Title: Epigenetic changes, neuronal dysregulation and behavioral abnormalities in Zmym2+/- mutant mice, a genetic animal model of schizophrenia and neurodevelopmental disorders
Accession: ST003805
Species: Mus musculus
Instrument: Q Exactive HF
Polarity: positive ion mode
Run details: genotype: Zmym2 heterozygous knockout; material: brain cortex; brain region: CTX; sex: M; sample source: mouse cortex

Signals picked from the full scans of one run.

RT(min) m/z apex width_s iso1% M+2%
9.63 146.165 3.0e5 3 - -
9.64 72.081 2.5e6 3 - -
9.64 203.151 3.4e5 5 - -
9.65 125.987 3.1e6 3 - -
9.65 89.107 1.5e6 7 4 -
9.65 146.165 3.4e5 2 - -
9.65 84.960 6.7e5 20 - -
9.65 189.135 1.5e6 2 - -
9.66 148.061 5.7e5 6 - -
9.66 170.033 3.5e5 2 - -
9.66 134.045 2.8e5 3 - -
9.66 74.097 1.5e6 3 - -
9.67 168.077 3.3e5 6 - -
9.67 72.081 2.3e6 3 - -
9.69 74.097 1.5e6 1 - -
9.69 124.087 1.2e6 1 - -
9.70 125.987 2.9e6 3 - -
9.70 100.076 2.2e6 7 - -
9.70 74.097 1.4e6 1 - -
9.71 118.087 1.5e6 1 - -
9.71 74.097 1.4e6 1 - -
9.72 124.087 1.2e6 2 - -
9.72 189.135 4.3e5 2 - -
9.72 191.139 3.6e5 1 - -
9.72 132.077 3.3e6 2 - -
9.72 148.061 5.3e5 3 - -
9.72 143.997 3.0e5 2 - -
9.72 146.165 3.5e5 3 - -
9.74 125.987 2.7e6 2 - -
9.74 124.087 1.2e6 2 - -
9.74 168.077 4.2e5 6 - -
9.74 143.997 2.8e5 2 4 -
9.74 132.077 3.3e6 4 - -
9.76 89.107 3.9e5 1 - -
9.76 146.165 3.2e5 2 - -
9.76 104.107 8.7e5 4 - -
9.77 125.987 2.6e6 2 - -
9.77 229.155 1.9e6 6 12 1
9.77 158.027 4.7e5 7 - -
9.77 118.087 1.5e6 4 - -
9.77 191.139 7.6e5 5 - -
9.78 148.061 5.2e5 5 - -
9.78 89.107 3.3e5 6 - -
9.78 86.060 2.6e5 2 - -
9.79 124.087 1.2e6 2 - -
9.79 168.077 4.0e5 3 - -
9.79 144.102 3.2e5 2 - -
9.79 132.077 3.0e6 3 - -
9.79 196.170 9.7e5 2 - -
9.80 161.129 2.7e5 1 - -
9.81 158.027 4.3e5 2 - -
9.81 125.987 2.5e6 2 - -
9.81 104.071 3.9e5 1 - -
9.81 143.997 3.0e5 2 7 -
9.82 100.076 2.1e6 2 - -
9.83 74.097 1.4e6 4 - -
9.83 124.087 1.2e6 4 - -
9.83 196.170 1.0e6 2 - -
9.83 144.102 7.3e5 5 8 -
9.83 125.987 2.4e6 1 - -
9.83 118.087 1.4e6 2 - -
9.83 146.165 4.0e5 3 - -
9.84 144.982 2.7e5 2 - -
9.85 125.987 2.4e6 1 - -
9.85 126.103 8.1e5 1 - -
9.85 161.129 5.3e5 3 - -
9.85 203.151 3.4e5 1 - -
9.85 132.077 2.5e6 2 - -
9.86 100.076 2.2e6 4 - -
9.86 74.097 1.4e6 6 - -
9.86 118.087 1.4e6 4 - -
9.86 104.071 4.2e5 4 - -
9.86 156.077 3.8e5 3 - -
9.86 168.077 3.6e5 2 - -
9.86 123.056 3.3e5 10 - -
9.86 143.997 2.6e5 2 - -
9.86 125.071 2.5e5 23 - -
9.86 132.077 2.5e6 4 - -
9.86 124.087 1.2e6 5 - -
9.86 146.165 4.4e5 1 - -
9.86 199.189 2.5e5 17 - -
9.86 144.982 2.8e5 3 - -
9.87 161.129 6.8e5 2 - -
9.87 158.027 4.9e5 3 - -
9.87 168.077 3.2e5 2 - -
9.87 134.045 2.5e5 2 - -
9.88 126.103 2.6e6 3 - -
9.88 196.170 1.1e6 11 - -
9.88 143.997 2.7e5 2 - -
9.89 125.987 2.4e6 2 - -
9.89 100.076 2.0e6 2 - -
9.90 146.165 3.8e5 2 - -
9.90 126.103 2.8e6 3 6 -
9.90 134.045 2.6e5 1 - -
9.91 158.027 4.6e5 2 - -
9.92 156.077 2.8e5 2 - -
9.93 161.129 2.2e6 6 7 -
9.93 216.086 4.8e5 84 - -
9.93 118.087 1.3e6 3 - -
9.93 158.027 4.8e5 4 - -
9.93 104.071 3.9e5 2 - -
9.94 143.997 2.5e5 4 - -
9.95 148.061 4.1e5 1 - -
9.96 144.982 2.5e5 7 - -
9.96 132.077 2.3e6 2 - -
9.96 74.097 1.3e6 2 - -
9.97 147.113 5.3e5 15 - -
9.97 146.165 4.5e5 8 - -
9.98 125.987 2.2e6 3 - -
9.98 124.087 1.1e6 4 - -
9.98 162.113 6.6e5 2 - -
9.99 189.171 2.7e5 4 8 -
10.00 100.076 2.2e6 3 - -
10.00 132.077 2.1e6 1 - -
10.00 74.097 1.3e6 1 - -
10.00 148.061 4.9e5 6 - -
10.00 104.071 4.0e5 4 - -
10.00 148.060 4.1e5 2 - -
10.00 174.160 2.7e5 3 9 -
10.00 122.072 7.3e5 2 - -
10.01 74.097 1.3e6 1 - -
10.01 158.027 4.8e5 2 - -
10.01 204.154 4.2e5 2 - -
10.01 227.114 2.3e6 6 10 -
10.01 162.113 6.3e5 13 - -
10.01 144.048 2.9e5 5 - -
10.02 74.097 1.3e6 1 - -
10.03 122.072 8.0e5 1 8 -
10.03 104.071 3.9e5 1 - -
10.03 104.107 5.1e5 2 - -
10.04 125.987 2.0e6 2 - -
10.04 158.027 5.1e5 3 7 -
10.04 216.086 5.0e5 16 - -
10.04 84.960 5.0e5 23 - -
10.04 118.065 3.0e5 22 - -
10.04 146.165 4.1e5 2 - -
10.05 125.987 2.1e6 2 - -
10.05 124.087 1.1e6 6 - -
10.05 100.076 2.2e6 1 - -
10.05 196.170 1.0e6 3 - -
10.05 104.071 3.9e5 3 - -
10.07 132.077 2.2e6 2 - -
10.07 118.087 1.2e6 8 - -
10.07 146.165 4.2e5 2 - -
10.08 110.072 4.1e5 1 - -
10.09 74.097 1.3e6 4 - -
10.09 104.071 4.2e5 1 - -
10.10 100.076 2.2e6 3 6 -
10.10 148.061 4.3e5 3 - -
10.10 146.165 3.7e5 1 - -
10.10 132.077 2.5e6 2 - -
10.10 142.027 6.5e5 8 - -
10.10 110.072 5.1e5 1 5 -
10.11 188.176 2.4e6 6 10 -
10.11 170.093 7.5e5 7 8 -
10.11 223.119 3.5e5 5 12 -
10.11 279.085 3.3e5 5 11 -
10.11 142.027 5.7e5 2 - -
10.11 125.987 2.0e6 2 - -
10.11 104.107 4.7e5 1 - -
10.11 263.112 3.5e5 5 - -
10.12 132.077 2.3e6 2 - -
10.12 104.071 4.2e5 8 - -
10.12 123.056 3.0e5 14 - -
10.13 158.027 4.8e5 9 - -
10.13 104.107 4.2e5 2 - -
10.13 146.165 3.8e5 2 - -
10.14 125.987 1.9e6 2 - -
10.14 100.076 2.2e6 2 - -
10.14 124.087 1.1e6 2 - -
10.14 114.067 9.9e5 7 - -
10.16 125.987 1.9e6 3 - -
10.16 148.061 4.4e5 4 - -
10.16 104.107 4.4e5 3 - -
10.18 74.096 1.1e6 2 - -
10.18 124.087 1.1e6 2 - -
10.19 74.097 1.3e6 13 - -
10.19 100.076 2.1e6 3 - -
10.19 146.165 4.9e5 6 - -
10.20 125.987 1.9e6 2 - -
10.21 162.132 3.0e5 1 - -
10.21 241.155 3.1e6 4 13 1
10.21 125.987 1.8e6 2 - -
10.21 124.087 1.1e6 2 - -
10.21 148.061 4.4e5 2 - -
10.21 104.107 4.3e5 2 - -
10.21 100.076 2.2e6 2 - -
10.21 196.170 1.1e6 31 - -
10.22 144.102 7.4e5 2 - -
10.24 104.107 3.9e5 2 - -
10.24 118.087 1.0e6 2 - -
10.24 104.071 3.6e5 4 - -
10.26 144.102 1.5e6 6 7 -
10.26 104.107 3.9e5 1 - -
10.26 72.081 3.3e5 6 - -
10.26 123.056 2.8e5 3 - -
10.26 124.087 1.0e6 2 - -
10.27 125.987 1.8e6 2 - -
10.27 148.061 4.0e5 3 - -
10.27 104.107 3.8e5 3 - -
10.27 118.065 2.8e5 5 - -
10.29 247.167 1.8e6 6 - -
10.29 162.113 3.3e5 5 - -
10.29 125.987 1.8e6 2 - -
10.29 100.076 2.1e6 2 - -
10.30 132.077 1.2e6 6 - -
10.30 167.013 1.1e6 8 - -
10.30 118.087 1.1e6 3 - -
10.30 123.056 3.0e5 5 - -
10.31 100.076 2.1e6 2 - -
10.32 118.087 1.1e6 2 - -
10.32 124.087 1.0e6 4 - -
10.32 104.107 3.2e5 3 - -
10.33 175.119 4.9e5 14 - -
10.33 148.061 3.9e5 1 - -
10.33 118.065 2.6e5 2 - -
10.33 144.982 2.5e5 10 5 -
10.34 118.087 1.0e6 1 - -
10.35 146.165 6.4e5 7 - -
10.35 118.065 2.6e5 1 - -
10.36 100.076 2.1e6 2 - -
10.36 124.087 1.1e6 1 - -
10.36 123.056 2.9e5 3 - -
10.36 142.027 4.9e5 10 - -
10.36 104.107 3.5e5 5 - -
10.36 118.087 1.1e6 8 - -
10.37 84.960 4.0e5 9 - -
10.37 148.061 3.6e5 3 - -
10.37 132.077 1.2e6 3 - -
10.38 162.132 2.7e5 6 - -
10.39 114.067 1.1e6 6 - -
10.39 118.065 2.9e5 3 - -
10.40 241.155 2.8e6 8 - -
10.40 125.987 1.8e6 2 - -
10.40 74.097 1.1e6 2 - -
10.40 148.061 3.6e5 2 - -
10.40 399.144 1.1e6 9 17 4
10.40 123.056 2.7e5 1 - -
10.40 141.001 2.6e5 9 - -
10.41 100.076 2.2e6 2 - -
10.43 148.061 3.7e5 2 - -
10.43 158.027 5.4e5 21 6 -
10.43 216.086 5.2e5 29 - -
10.44 74.097 1.0e6 2 - -
10.44 104.107 2.9e5 1 - -
10.45 124.087 9.2e5 2 - -
10.45 146.165 6.5e5 6 - -
10.45 118.065 2.8e5 6 - -
10.46 125.987 1.5e6 2 - -
10.46 148.061 3.4e5 1 - -
10.47 100.076 2.0e6 1 - -
10.48 100.076 2.2e6 3 - -
10.48 74.097 1.1e6 2 - -
10.48 124.087 9.4e5 1 - -
10.48 146.165 6.8e5 3 - -
10.48 123.056 3.2e5 5 - -
10.48 104.107 2.9e5 3 - -
10.48 148.061 3.5e5 1 - -
10.49 199.189 2.6e5 4 - -
10.50 175.144 5.8e5 1 - -
10.50 161.129 1.1e6 6 - -
10.51 167.013 9.5e5 11 - -
10.53 124.087 9.5e5 3 - -
10.53 148.061 3.3e5 5 - -
10.54 247.166 1.8e6 6 - -
10.54 175.144 1.6e6 5 9 -
10.54 125.987 1.5e6 2 - -
10.54 252.144 3.7e5 5 9 -
10.54 241.155 2.5e6 6 - -
10.54 100.076 2.1e6 2 - -
10.54 114.067 9.8e5 5 - -
10.54 84.960 4.0e5 18 - -
10.55 142.027 3.9e5 8 - -
10.55 141.001 2.5e5 8 - -
10.57 100.076 2.1e6 3 - -
10.57 124.087 9.5e5 2 - -
10.57 229.155 9.3e5 6 11 -
10.57 123.056 3.0e5 1 - -
10.58 158.027 4.0e5 2 9 -
10.58 123.056 2.7e5 1 - -
10.59 146.165 9.4e5 6 - -
10.59 118.065 2.7e5 2 - -
10.59 104.107 2.5e5 2 - -
10.61 132.077 9.1e5 2 - -
10.61 124.087 8.9e5 1 - -
10.61 161.129 7.2e5 1 - -
10.61 198.124 3.7e5 5 - -
10.61 118.087 9.8e5 2 - -
10.61 148.061 3.1e5 3 - -
10.61 118.065 2.6e5 2 - -
10.63 125.987 1.4e6 2 - -
10.63 74.097 1.1e6 2 - -
10.63 114.067 1.0e6 4 - -
10.63 161.129 7.9e5 1 - -
10.64 241.155 2.3e6 9 - -
10.64 247.167 1.7e6 6 - -
10.64 118.087 1.1e6 6 - -
10.64 198.124 2.9e5 1 - -
10.65 100.076 2.2e6 5 - -
10.65 124.087 9.5e5 4 - -
10.65 104.071 3.9e5 23 - -
10.65 118.065 2.7e5 2 - -
10.66 175.119 4.2e5 9 - -
10.67 104.107 8.9e5 2 - -
10.67 142.027 3.7e5 8 - -
10.67 161.129 1.2e6 2 - -
10.67 74.097 1.1e6 1 - -
10.67 196.170 1.0e6 3 - -
10.68 132.077 1.7e6 2 - -
10.68 125.987 1.5e6 2 - -
10.68 113.108 4.2e5 6 - -
10.68 118.065 3.1e5 3 - -
10.68 123.056 3.0e5 9 - -
10.68 156.077 2.5e5 11 - -
10.69 100.076 2.2e6 4 - -
10.69 198.186 1.9e6 49 - -
10.69 231.116 5.9e5 144 - -
10.70 196.170 1.1e6 2 13 -
10.71 247.167 1.8e6 4 - -
10.71 132.077 1.5e6 1 - -
10.71 114.067 1.0e6 3 - -
10.71 184.074 3.1e5 6 - -
10.72 100.076 2.3e6 4 - -
10.72 515.214 2.2e6 3 16 4
10.72 259.107 5.0e5 6 8 -
10.72 148.061 3.4e5 13 - -
10.72 141.001 3.1e5 8 - -
10.72 125.000 3.1e5 3 - -
10.72 216.086 5.8e5 2 - -
10.73 104.107 2.2e6 6 - -
10.73 196.170 1.1e6 7 - -
10.73 167.013 8.7e5 3 - -
10.73 553.170 6.3e5 4 - -
10.73 298.064 3.0e5 7 - -
10.74 161.129 6.8e5 2 - -
10.75 198.186 1.7e6 1 - -
10.75 118.065 3.1e5 5 - -
10.76 125.987 1.4e6 5 - -
10.76 118.087 1.1e6 3 - -
10.76 124.087 9.0e5 4 - -
10.76 241.130 5.7e5 6 16 -
10.76 104.071 3.7e5 6 - -
10.77 241.155 2.3e6 2 - -
10.77 74.097 1.2e6 2 - -
10.78 132.077 1.5e6 2 - -
10.78 167.013 8.8e5 75 - -
10.78 198.186 1.9e6 17 - -
10.78 161.129 9.4e5 2 - -
10.78 158.027 5.1e5 2 - -
10.78 242.158 2.9e5 5 - -
10.79 100.076 2.1e6 2 - -
10.79 141.001 2.6e5 8 - -
10.79 146.165 2.0e6 2 - -
10.79 241.155 2.0e6 4 - -
10.79 74.097 1.1e6 2 - -
10.79 161.129 9.0e5 3 - -
10.80 175.119 3.6e5 6 9 -
10.80 142.027 3.2e5 1 - -
10.80 118.065 2.9e5 3 - -
10.82 100.076 2.1e6 1 - -
10.82 146.165 3.1e6 3 - -
10.82 74.097 1.0e6 1 - -
10.83 125.987 1.4e6 2 - -
10.84 161.129 4.7e5 1 - -
10.85 100.076 2.1e6 5 - -
10.85 74.097 1.1e6 4 - -
10.85 114.067 1.0e6 11 - -
10.85 132.077 9.5e5 1 - -
10.85 260.197 9.5e5 1 - -
10.85 233.150 6.6e5 2 - -
10.85 142.027 3.2e5 4 - -
10.86 148.061 3.1e5 2 - -
10.86 132.077 8.4e5 1 - -
10.86 233.150 6.8e5 4 11 -
10.86 118.065 2.8e5 4 - -
10.87 255.145 5.2e5 5 - -
10.87 104.107 2.8e5 4 - -
10.87 123.056 2.7e5 2 - -
10.89 196.170 1.1e6 14 - -
10.89 132.077 8.5e5 4 - -
10.89 84.960 3.6e5 26 - -
10.89 129.139 2.5e5 1 - -
10.89 124.087 8.6e5 3 - -
10.89 148.061 3.2e5 5 - -
10.89 118.065 2.8e5 2 - -
10.90 100.076 2.1e6 1 - -
10.90 142.027 3.3e5 2 - -
10.91 100.076 2.2e6 2 - -
10.91 247.167 1.5e6 48 - -
10.91 114.067 9.6e5 4 - -
10.93 148.061 3.0e5 1 - -
10.94 132.077 7.9e5 3 - -
10.94 129.139 2.9e5 3 - -
10.95 100.076 2.2e6 3 - -
10.95 118.087 9.8e5 4 - -
10.95 124.087 8.9e5 5 - -
10.95 123.056 2.9e5 2 - -
10.95 118.065 2.7e5 2 - -
10.96 141.001 2.6e5 3 - -
10.97 118.066 2.6e5 2 - -
